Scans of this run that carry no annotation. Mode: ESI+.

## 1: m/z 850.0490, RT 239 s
strong (>30%): 808.0015
medium (5-30%): 242.8727 278.9105 319.9487 320.9142 410.9476 418.8365 441.9861 464.9812 483.3385 493.7378 494.0385 534.9996 562.0519 677.9844 686.9742 694.0398 733.1884 808.0859 809.0010 810.0241 850.0501

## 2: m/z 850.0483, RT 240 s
strong (>30%): 808.0007
medium (5-30%): 139.1056 158.1228 236.9693 374.4591 383.9778 397.0230 422.3017 431.9265 440.0040 488.3967 494.9280 502.2117 548.7407 553.8718 605.9616 657.2810 675.9779 676.9949 677.9533 733.2422 808.9764

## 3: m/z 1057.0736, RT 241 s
strong (>30%): 154.0895 392.0144 473.1581 673.2664 804.1021 943.9763
medium (5-30%): 45.0493 133.9778 136.0708 137.0779 159.0753 259.0482 458.8345 521.1374 530.3143 574.8686 663.7260 735.9501 787.6956 790.7372 1021.9490 1047.7378

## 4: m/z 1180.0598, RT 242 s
strong (>30%): 259.0594 943.9761
medium (5-30%): 106.0470 187.0032 201.1498 205.0726 256.9479 260.0645 261.0667 299.2032 432.8411 438.8367 486.8848 607.0988 716.1882 718.0217 730.7275 763.8815 850.0308 944.9958 945.9998 970.4797

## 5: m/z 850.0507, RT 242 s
strong (>30%): 807.9949 809.0118 809.0443
medium (5-30%): 98.0978 144.0310 237.9568 268.8779 282.8665 299.9198 329.8714 411.7346 430.9426 431.9540 457.9822 462.9620 543.9495 660.7962 662.0707 675.9858 677.0001 807.7690 846.4949

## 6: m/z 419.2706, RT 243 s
strong (>30%): 123.0250 165.0721
medium (5-30%): 158.1188 166.0752
weak (<5%): 98.0958 116.0727 124.0286 206.0953 402.0870 404.0833

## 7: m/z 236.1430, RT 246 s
strong (>30%): 136.0526 142.1221
medium (5-30%): 64.9047 99.0998 120.9559 124.1166 136.0778 138.0504 163.0103

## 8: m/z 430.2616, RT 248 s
strong (>30%): 158.1182 296.1510 325.1558 380.2000
medium (5-30%): 50.9314 109.0648 114.0954 116.1068 147.9969 196.0912 213.1540 239.0948 264.1959 280.1519 290.1772 297.1501 309.1604 313.1946 315.0126 331.4061 381.2126 391.2611

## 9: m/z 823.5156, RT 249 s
strong (>30%): 158.1179 603.3928
medium (5-30%): 116.1113 117.1084 118.0839 124.1130 144.1023 159.1232 220.1288 222.1146 315.2281 357.9349 398.2481 409.2793 416.2706 424.0585 491.8825 513.8215 608.7138 609.0428 673.8817 710.8725

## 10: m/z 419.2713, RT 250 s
strong (>30%): 116.0712 116.1082 123.0256 158.1171 165.0723
medium (5-30%): 70.9865 73.9890 98.0595 98.0979 99.1001 113.0610 115.0772 137.0919 143.1319 151.0779 159.1179 166.0771 193.1190 207.0210 210.0416 239.1249 330.9205

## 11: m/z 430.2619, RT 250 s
strong (>30%): 127.0761 136.0522 158.1194 196.0872 234.1460 239.0900 278.1332 294.1299 309.1677 310.1750
medium (5-30%): 113.0644 116.0737 198.1135 210.1205 227.0956 245.1547 251.1050 262.1422 296.1511 337.1819 361.9938 423.2373

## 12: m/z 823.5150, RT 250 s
strong (>30%): 158.1173 192.1384
medium (5-30%): 98.1057 116.0691 116.1013 133.9824 144.1016 147.1119 158.0703 221.1307 311.0193 384.2391 462.2813 523.8943 544.3437 604.3655 660.7144 666.4155 679.4366 689.9874 690.0867 823.5252

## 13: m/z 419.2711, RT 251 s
strong (>30%): 98.0984 123.0252 158.1185 165.0718
medium (5-30%): 47.9521 99.0814 99.0998 100.0770 109.0654 113.0601 115.0759 116.0717 116.1088 121.1032 124.1151 125.0993 127.0753 143.1078 149.0251 157.9352 159.1216 176.1273

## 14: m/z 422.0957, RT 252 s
strong (>30%): 116.0707 158.1174 165.0707
medium (5-30%): 59.0738 98.0961 109.0723 113.0578 114.0655 115.0724 116.1064 117.0199 117.0747 123.0263 133.0280 140.1101 159.1236 160.1263 161.0645 193.1247 281.1685 295.2059 404.0898

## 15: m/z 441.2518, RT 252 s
strong (>30%): 114.0655 156.9462 216.1367 218.1369 240.1045 250.1597 261.0670 291.1574 306.1525 324.0592 325.1565 338.2309 339.2450 410.2699 423.2366
medium (5-30%): 123.0222 165.0699 298.1953 345.8274 352.8618 365.1778 391.2541

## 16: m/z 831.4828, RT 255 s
strong (>30%): 98.0931 158.1189 679.4377
medium (5-30%): 98.0643 102.0619 116.0671 116.1059 241.1017 296.1540 300.8994 309.1844 354.9998 363.2369 398.2486 425.2188 440.8528 494.7332 569.3451 573.3637 586.7302 727.4313 831.4708

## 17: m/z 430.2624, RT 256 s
strong (>30%): 116.0734 158.1163 196.0938 234.1455 239.0895 296.1467 297.1498 309.1638 310.1731 380.2023 391.2499 423.2390
medium (5-30%): 109.0646 113.0614 115.0758 127.0752 159.1167 247.1686 379.2221 392.2423 409.2692 424.2343

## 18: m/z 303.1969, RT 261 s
strong (>30%): 131.0849 158.9760
medium (5-30%): 70.0705 94.0384 107.0825 119.0937 123.0818 129.0681 133.0969 141.0725 145.1004 149.8587 159.0376 171.0894 171.1203 173.1025 181.1068 191.0226 197.1278 267.1248 267.1722 286.1933

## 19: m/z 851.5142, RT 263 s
strong (>30%): 158.1169 808.0057
medium (5-30%): 116.0748 116.1061 138.0865 158.9700 159.1178 184.1295 185.1707 205.0100 277.0358 339.9435 426.1265 474.2674 479.1909 588.3255 675.9976 677.4139 695.4312 748.4431 791.5383 808.1782

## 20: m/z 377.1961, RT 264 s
strong (>30%): 109.0981 111.0337 121.0655 122.0684 123.1173 129.0730 131.0841 135.0837 143.0869 149.0958 161.1001 163.1147 169.0704 197.0723 201.1613 223.9009 245.1518 256.0398 265.1252 267.1744 295.1653 302.1335

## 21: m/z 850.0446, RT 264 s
strong (>30%): 158.1179 695.4351 808.0006 809.0070
medium (5-30%): 116.0693 140.1123 142.1243 153.1203 167.1453 172.1431 204.1078 227.9244 246.1407 293.9390 365.0375 379.6963 431.9559 484.2758 604.7038 643.1580 693.4703 696.4568

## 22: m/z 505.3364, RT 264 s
strong (>30%): 505.3332
medium (5-30%): 97.0736 98.8920 145.0697 170.0500 174.1754 181.0851 191.1908 194.9851 201.1302 264.0084 266.0302 332.8607 357.7091 377.6785 382.2096 383.3077 388.1821 406.1488 422.8136 488.3224 490.2066

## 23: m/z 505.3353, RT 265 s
strong (>30%): 505.3348
medium (5-30%): 140.0816 184.9676 255.0692 265.1542 278.1367 314.9983 341.2290 370.8861 371.2350 387.6644 389.2099 462.8472 477.6671
weak (<5%): 187.8725 215.1198 280.1151 456.2761 457.1097 461.2551 470.1241 500.7456

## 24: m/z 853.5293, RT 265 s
strong (>30%): 153.0898 398.2478 695.4369 696.4287 808.0123 808.9932
medium (5-30%): 116.1109 122.1079 125.0905 132.0634 158.1199 164.1074 172.1325 174.1201 183.1019 211.1306 286.1970 302.1541 364.2468 427.2488 474.2933 609.9712

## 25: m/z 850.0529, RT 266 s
strong (>30%): 158.1176 278.2130 695.4279 808.0013
medium (5-30%): 107.0867 116.0724 128.1092 193.1495 196.1428 211.1306 272.1843 285.8906 449.9678 452.9660 456.7353 460.2994 495.9427 538.3308 653.5159 661.1393 696.4333 809.0100

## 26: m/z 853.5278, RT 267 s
strong (>30%): 158.1172 193.1189 380.2399 695.4356 807.9953 809.0052
medium (5-30%): 116.1080 132.8284 138.1051 154.9926 164.1058 165.0981 170.1147 220.1356 221.1190 266.1761 398.2539 426.2382 428.2646 504.3116 536.3540 696.4321

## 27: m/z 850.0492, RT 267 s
strong (>30%): 158.1197 695.4357 807.9984
medium (5-30%): 114.0720 116.1086 124.9636 142.1188 159.1269 193.1274 235.1804 282.8197 335.1119 380.2469 398.2543 410.2661 434.7148 563.9694 600.3505 675.9690 676.0074 696.4366 809.0011

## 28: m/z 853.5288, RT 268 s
strong (>30%): 158.1178 695.4318 696.4407 808.0031
medium (5-30%): 113.0601 116.0689 116.1070 121.1011 125.0957 128.0776 149.1356 150.1260 193.1215 221.1182 282.1708 380.2509 398.2600 400.2617 410.2606 504.3212 532.3119 697.4439

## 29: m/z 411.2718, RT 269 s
strong (>30%): 116.0717 116.1074 158.1171
medium (5-30%): 109.0668 114.0677 114.0932 119.0699 127.0750 136.0685 140.1428 159.1238 244.8619 252.1279 259.0163 263.0615 282.2243 313.2170 315.0689 323.2324 325.2213 352.8620 397.2690

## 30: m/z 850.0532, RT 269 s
strong (>30%): 158.1162 193.1281 695.4332 696.4319 807.9982
medium (5-30%): 59.8889 114.0932 116.0735 116.1095 117.0781 128.1091 137.1007 178.1239 179.1011 362.2361 380.2445 398.2567 410.2766 426.2558 693.4712 809.0149 845.3143

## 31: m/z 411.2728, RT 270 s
strong (>30%): 95.0856 98.0976 100.0774 105.0125 109.0650 116.0739 116.1080 126.1389 127.1086 132.0039 137.0989 154.1192 158.1169 191.0640 265.0407 268.1930 274.2172 285.1977 313.1993 329.2355 341.2313
medium (5-30%): 115.0775

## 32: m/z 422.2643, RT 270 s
strong (>30%): 90.9112 99.1077 115.0775 116.0680 117.0668 123.1260 128.0843 158.1184 165.0725 167.1040 168.9667 174.0912 198.1094 207.1413 222.9012 223.0867 238.1472 239.1307 309.1706 364.1973 366.2055 409.2709

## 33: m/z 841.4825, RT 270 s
strong (>30%): 116.1067 158.1185
medium (5-30%): 115.0738 116.0710 159.1203 159.1506 176.1297 176.9097 177.1269 234.1529 239.1372 247.1657 285.2045 296.2328 300.2336 325.2105 337.2173 405.2865 439.2538 491.2599 739.4693 838.9147

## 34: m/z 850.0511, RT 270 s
strong (>30%): 158.1184 807.9990
medium (5-30%): 64.9737 116.0703 116.1073 117.0760 140.1051 158.0753 175.9976 193.1273 260.2252 316.9511 340.9262 345.9867 380.2430 398.2613 543.9496 584.9671 675.9929 695.4196 808.9848 809.0312

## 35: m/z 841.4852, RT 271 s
strong (>30%): 116.1090 158.1175
medium (5-30%): 74.1089 82.9452 97.0657 98.0994 113.0602 114.0911 115.0724 116.0734 127.0727 131.8325 159.1236 160.1415 230.0940 250.1189 266.1630 297.0727 399.2629 457.2032 683.3815 684.3164

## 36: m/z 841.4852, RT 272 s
strong (>30%): 158.1183
medium (5-30%): 56.9170 98.0967 100.0730 113.0606 115.0744 116.0707 116.1066 117.9260 159.1198 316.2287 571.0908 665.3848 683.3989 684.3870 685.3928
weak (<5%): 101.0890 127.0748 142.1289 190.0145 269.1630 413.8941

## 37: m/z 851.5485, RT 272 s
strong (>30%): 158.1165 359.9595 460.2809 808.0004
medium (5-30%): 82.0575 120.0863 121.0873 159.1155 160.1213 161.1100 176.0584 200.1011 319.9594 343.9278 413.2667 484.8055 563.9753 571.6188 627.9596 635.9849 693.4474 809.0134

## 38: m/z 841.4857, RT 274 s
strong (>30%): 158.1186
medium (5-30%): 98.0966 100.0783 116.0714 116.1086 159.1194 683.3782 684.3857 685.3597
weak (<5%): 113.0612 113.9954 128.1136 149.0616 166.0903 177.1322 233.1520 309.9462 318.2635 364.2657 510.1419 552.9869 680.4343

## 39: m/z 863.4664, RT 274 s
strong (>30%): 197.0858 453.2727 579.3610 597.3672 863.4562
medium (5-30%): 50.9924 101.0750 218.0753 239.0887 297.1688 309.1513 337.2284 406.2407 420.2470 453.2422 567.3586 567.8707 574.7924 589.7714 598.3781 682.3810 759.8495

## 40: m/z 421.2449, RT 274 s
strong (>30%): 70.0305 102.0599 116.0746 116.1003 123.0269 152.1440 159.1180 165.0735 166.0794 172.8853 182.0665 194.0883 202.1082 239.0296 302.1644 313.2064 325.9036 330.9387 334.1980 354.8875 366.1408 373.2163

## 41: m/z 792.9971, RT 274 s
strong (>30%): 114.0975 116.1068 127.0749 158.1178 160.1264 176.1376 220.9266 582.3179 616.3977 633.7835
medium (5-30%): 98.0998 116.0703 140.0721 260.8999 299.1173 332.1527 467.1554 480.0189 520.2656 568.0983 677.3784 701.3939

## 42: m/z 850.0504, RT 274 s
strong (>30%): 675.9709 807.9960
medium (5-30%): 160.1012 235.9807 236.9540 243.9502 256.9576 275.0847 280.1884 283.9086 341.1872 388.9979 412.9472 471.9555 537.4008 543.9449 552.0653 563.9523 564.9741 606.9960 808.0704 809.0089

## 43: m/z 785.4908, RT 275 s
strong (>30%): 116.1069 158.1175 446.2680
medium (5-30%): 55.0260 98.1001 100.0780 102.9041 107.9742 115.0739 116.0701 117.1105 125.0906 127.0751 146.0542 158.1580 159.1213 160.1276 416.2625 486.9115 574.3806 586.3980 628.4090

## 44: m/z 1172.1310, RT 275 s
strong (>30%): 251.1275
medium (5-30%): 90.0367 94.0830 99.8880 165.0982 207.1042 247.0970 249.1065 250.1798 251.1824 252.1367 253.1340 313.0727 315.1680 328.2145 602.7426 685.4418 837.5612 876.6034 944.0014 944.9484 981.6042

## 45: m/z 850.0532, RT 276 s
strong (>30%): 807.9999
medium (5-30%): 151.0658 199.2238 218.9433 250.1725 257.9445 300.9238 319.9275 348.9809 412.8585 424.1937 447.2910 461.9950 543.9653 583.1061 676.9786 718.8010 758.0569 806.4578 808.1621 808.9958 833.3559

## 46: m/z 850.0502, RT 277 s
strong (>30%): 808.0002 809.0085
medium (5-30%): 48.9942 148.0961 177.9888 194.0107 250.1855 282.0771 296.9869 305.1540 342.9541 358.0401 411.9394 411.9852 470.1715 563.9572 581.3673 582.3563 622.9623 675.9875 704.2703 807.9055

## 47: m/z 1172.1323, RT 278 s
strong (>30%): 251.1245
medium (5-30%): 97.1108 211.8020 240.7651 249.1482 250.1729 252.1301 253.1275 259.1797 295.2232 435.7196 569.1614 774.4852 782.7545 892.6031 943.9734 944.9484 944.9833 951.8088 1047.1003 1108.4214 1129.0244

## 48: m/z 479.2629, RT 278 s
strong (>30%): 250.1776
medium (5-30%): 121.0194 158.1229 164.9294 225.1025 244.1181 249.0781 251.1256 251.1799 252.1306 252.2859 266.1575 268.1735 283.9253 302.9211 313.2205 318.1783 331.1523 380.2702 386.9828 400.1900 455.2265

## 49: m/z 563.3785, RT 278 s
strong (>30%): 563.3737
medium (5-30%): 142.0364 172.9298 203.0654 215.1986 216.0578 233.0457 249.0812 250.1616 250.1668 251.1239 266.1468 268.0952 275.1210 290.0583 324.2266 338.1171 369.1059 371.0624 432.3858 442.4800 446.8195

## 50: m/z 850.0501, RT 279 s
strong (>30%): 808.0049
medium (5-30%): 165.0751 184.0916 194.1299 260.9385 323.0934 326.0977 339.9421 452.9236 461.0328 491.1233 578.5682 594.9303 618.3016 620.9224 622.3665 675.9883 678.0001 732.3104 809.0157 815.4437 834.6488

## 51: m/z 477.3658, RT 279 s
strong (>30%): 250.1780
medium (5-30%): 141.8135 146.8128 150.0011 150.8945 155.0372 211.1045 213.0589 228.8627 230.1713 233.9185 238.7835 243.2110 245.2109 251.1805 264.8950 288.8022 318.9385 319.0807 324.2279 475.3034 475.3384

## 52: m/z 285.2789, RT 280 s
strong (>30%): 100.9930 117.0717 124.0398 148.0743 187.1067 189.0638 198.1269 203.0512 212.1207 213.7908 216.9305 224.1480 226.0681 237.0950 247.1438 253.1782 283.2081
medium (5-30%): 184.1078 213.1161 219.0905 270.9608

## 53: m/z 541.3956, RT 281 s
strong (>30%): 48.9552 95.0041 117.0912 150.9687 155.0819 168.9816 230.8603 258.9716 278.2131 285.1710 288.1161 291.8918 350.9505 388.4722 399.7882 424.4643 442.4876 453.4789 453.9452 454.9281 473.8297 498.0060

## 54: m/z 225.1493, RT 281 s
strong (>30%): 225.1515
medium (5-30%): 59.9999 90.0537 90.9853 91.0594 95.0856 103.0556 107.0455 121.1027 122.1035 123.0775 136.9801 149.1006 164.1279 168.0728 170.0938 172.9823 177.0937 195.0907 195.1145 210.1279 220.0962

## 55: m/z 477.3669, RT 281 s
strong (>30%): 250.1774
medium (5-30%): 105.1309 113.1534 141.9843 177.0793 187.0605 189.0365 193.9886 219.1082 241.1421 242.1104 249.8893 251.1272 251.1782 257.1204 264.0503 281.1054 335.0792 350.8797 367.8758 474.3108 475.2562

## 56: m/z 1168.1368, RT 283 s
strong (>30%): 247.1309 780.6292 943.9897
medium (5-30%): 133.9848 245.1050 247.1752 248.1308 249.1137 249.1544 251.1271 266.1501 288.1599 640.7977 657.7407 662.7115 706.7075 817.5452 867.1996 878.4133 908.5446 944.9999 962.8752

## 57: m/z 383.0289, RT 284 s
strong (>30%): 125.0155 127.0130
medium (5-30%): 77.9491 89.0760 126.0160 126.0316 126.9292 128.0190 130.0742 132.8904 145.0935 150.9997 198.9204 248.0112 264.9241 278.1432 309.2423 311.0685 314.2216 315.2031 331.2139 381.3304

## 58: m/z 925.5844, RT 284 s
strong (>30%): 922.0084 923.0154
medium (5-30%): 321.9318 565.9692 677.9746 789.9877 790.9915 924.0131
weak (<5%): 134.8708 142.1222 158.1229 175.9897 238.9516 246.1669 247.1673 433.9608 453.9500 567.9581 678.9786 769.9407 905.6848 923.1506

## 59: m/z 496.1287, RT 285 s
strong (>30%): 123.0231 165.0734
medium (5-30%): 95.0370 124.0255 162.8756 164.9242 167.0757 210.1541 237.1776 241.1018 246.2372 268.1832 285.8300 300.1680 331.2138 334.8677 338.1682 350.1379 366.8761 390.1645 455.3623 462.1145

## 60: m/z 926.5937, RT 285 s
strong (>30%): 922.0084 923.0092 924.0137
medium (5-30%): 161.0065 187.9434 229.9223 246.1658 299.9301 318.9384 431.9224 552.8792 565.9597 607.2214 677.9714 678.9849 679.9888 789.9801 791.9781 823.1255 903.9545 921.4719 924.9986

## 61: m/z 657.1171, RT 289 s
strong (>30%): 400.0878 401.0985 402.0919
medium (5-30%): 115.0476 135.0026 174.0965 191.0860 201.0934 266.8258 278.0470 294.9155 325.1782 344.0570 360.0467 361.0494 400.1443 401.0106 403.0768 425.1327 551.7894 639.8859 643.5916

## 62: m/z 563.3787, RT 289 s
strong (>30%): 99.0899 133.9801 176.1086 329.0947 364.9117 375.7544 489.8978 537.0041 561.3535 563.3770
medium (5-30%): 197.0442 221.1752 270.1751 294.1879 306.0934 322.2491 339.8870 342.9283 375.1258 394.8094 488.3176 489.2284

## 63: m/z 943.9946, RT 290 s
strong (>30%): 132.9891 166.0585 220.0637 276.1222 317.1886 320.0912 341.0329 374.8985 436.8671 467.8612 490.8719 496.9316 652.1429 656.0674 658.6495 663.1520 682.7451 696.9899 787.4502 799.9990 852.0227 943.9971

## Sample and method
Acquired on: maXis
Preparation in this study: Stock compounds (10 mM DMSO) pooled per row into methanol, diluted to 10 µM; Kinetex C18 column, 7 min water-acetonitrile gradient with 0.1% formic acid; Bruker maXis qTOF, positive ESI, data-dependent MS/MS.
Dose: 10 µM
Extract: methanol
Run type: standard
Study: NIH Pharmacologically Active Library
Accession: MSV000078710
